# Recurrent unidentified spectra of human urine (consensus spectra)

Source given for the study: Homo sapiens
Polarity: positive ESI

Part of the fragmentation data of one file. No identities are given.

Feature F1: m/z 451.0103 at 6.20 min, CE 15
415.033 (100), 270.956 (56), 371.032 (18), 327.055 (18), 288.967 (8), 181.060 (7), 255.988 (6), 415.066 (4), 237.977 (3), 387.777 (3), 257.065 (3), 421.016 (3), 391.070 (2), 303.955 (2), 219.004 (2), 409.855 (2), 349.073 (2), 251.774 (2)

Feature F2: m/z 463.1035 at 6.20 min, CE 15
403.071 (100), 281.031 (70), 281.046 (38), 299.043 (22), 421.081 (20), 239.023 (17), 299.057 (16), 445.183 (15), 239.035 (13), 257.033 (9), 237.044 (8), 299.005 (8), 463.110 (7), 257.046 (7), 219.033 (7), 284.752 (6), 269.149 (6), 221.024 (5), 341.068 (5), 134.997 (5), 372.711 (5), 439.844 (5), 255.809 (5), 125.871 (5), 149.020 (5), 201.111 (5), 290.034 (5), 115.866 (3)

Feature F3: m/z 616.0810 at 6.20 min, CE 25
287.985 (100), 269.975 (36), 354.065 (24), 305.996 (20), 274.990 (17), 281.033 (15), 403.070 (13), 312.055 (12), 390.032 (10), 372.022 (9), 239.023 (9), 336.990 (8), 299.044 (7), 257.034 (5), 293.001 (5), 256.979 (5), 248.980 (5), 172.943 (4), 494.960 (4), 363.441 (4), 237.043 (4), 548.519 (4), 372.076 (4), 72.092 (4), 446.472 (4), 457.051 (4), 439.326 (4), 345.405 (4)

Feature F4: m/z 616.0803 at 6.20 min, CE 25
287.985 (100), 269.975 (38), 354.065 (22), 281.034 (17), 305.996 (15), 274.991 (13), 403.070 (11), 372.021 (10), 312.054 (8), 390.032 (8), 434.023 (7), 239.023 (7), 299.044 (5), 372.077 (5), 190.953 (5), 237.043 (5), 172.943 (5), 330.065 (5), 293.001 (5), 219.033 (4), 403.127 (4), 257.033 (4), 336.990 (3), 318.980 (3), 132.044 (3), 154.932 (3), 150.126 (3), 134.997 (3)

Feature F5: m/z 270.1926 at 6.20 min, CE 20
270.193 (100), 211.144 (25), 247.011 (10), 224.023 (9), 253.166 (9), 185.011 (5), 246.886 (4), 203.021 (4), 206.013 (4), 229.038 (4), 248.009 (4), 247.884 (3), 265.022 (3), 228.147 (2), 228.914 (1), 247.049 (1), 205.973 (1), 143.000 (1), 204.019 (1), 210.136 (1), 252.183 (1), 239.149 (1), 89.060 (1), 242.033 (1), 186.009 (1), 228.171 (1), 84.045 (1), 210.160 (1)

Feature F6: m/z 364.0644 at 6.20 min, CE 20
243.044 (100), 364.068 (83), 189.038 (33), 168.012 (18), 212.079 (14), 196.085 (10), 136.039 (9), 153.999 (8), 188.107 (8), 122.027 (7), 211.071 (6), 284.008 (6), 245.059 (5), 261.036 (5), 171.066 (4), 318.057 (4), 188.071 (4), 289.031 (4), 322.058 (4), 188.128 (4), 198.020 (4), 236.991 (3), 152.032 (3), 152.991 (3), 302.020 (2)

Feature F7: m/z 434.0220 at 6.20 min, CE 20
287.985 (100), 269.974 (36), 305.996 (19), 354.065 (10), 312.054 (9), 180.065 (7), 279.061 (5), 224.023 (5), 330.066 (4), 372.075 (4), 208.028 (4), 206.012 (3), 258.112 (3), 258.074 (3), 242.034 (3), 302.001 (2), 251.964 (2), 70.065 (2)

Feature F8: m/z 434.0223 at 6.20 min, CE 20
287.985 (100), 269.974 (40), 305.996 (18), 312.054 (13), 354.065 (10), 70.065 (6), 258.112 (5), 330.065 (5), 258.126 (4), 110.071 (4), 137.059 (4), 129.102 (3), 208.029 (3), 301.999 (3), 137.999 (3), 111.976 (3), 372.022 (3), 279.060 (3), 372.079 (3), 243.195 (3), 180.065 (3), 215.767 (3), 76.975 (3), 385.317 (3), 344.342 (3), 400.842 (3), 169.214 (3), 178.226 (3)

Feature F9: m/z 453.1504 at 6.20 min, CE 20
128.071 (100), 453.152 (4), 277.069 (4), 277.118 (2), 82.065 (2)

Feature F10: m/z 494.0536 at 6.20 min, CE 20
305.996 (100), 330.007 (62), 299.055 (50), 287.985 (40), 372.075 (30), 232.975 (29), 354.066 (25), 390.032 (21), 348.017 (21), 281.045 (14), 330.065 (11), 266.045 (10), 434.021 (10), 257.044 (10), 306.956 (7), 258.984 (7), 268.059 (7), 292.060 (6), 452.030 (6), 484.508 (6), 414.101 (6), 313.113 (5), 408.042 (5), 200.863 (5), 214.965 (5), 443.877 (5), 373.043 (5), 132.045 (5)

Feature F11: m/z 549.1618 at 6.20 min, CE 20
549.162 (100), 299.099 (6), 181.072 (4), 462.131 (4), 123.079 (3), 130.050 (2), 343.161 (2), 235.155 (2), 396.170 (2), 420.117 (2), 299.118 (2), 130.972 (2), 423.712 (2), 444.442 (2), 80.033 (2), 347.767 (2), 201.911 (2), 143.058 (2), 296.275 (2), 124.030 (1), 73.876 (1), 58.018 (1)

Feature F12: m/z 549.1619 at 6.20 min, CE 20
549.162 (100), 299.099 (8), 343.162 (7), 230.077 (4), 123.079 (3), 235.155 (3), 396.169 (2), 181.072 (2), 267.129 (2), 462.130 (2), 130.050 (2), 101.090 (2), 487.693 (2), 97.003 (2), 497.406 (2), 444.207 (2), 166.982 (2), 329.155 (2), 267.727 (2), 340.016 (2), 459.699 (2), 51.997 (1), 373.923 (1), 134.934 (1)
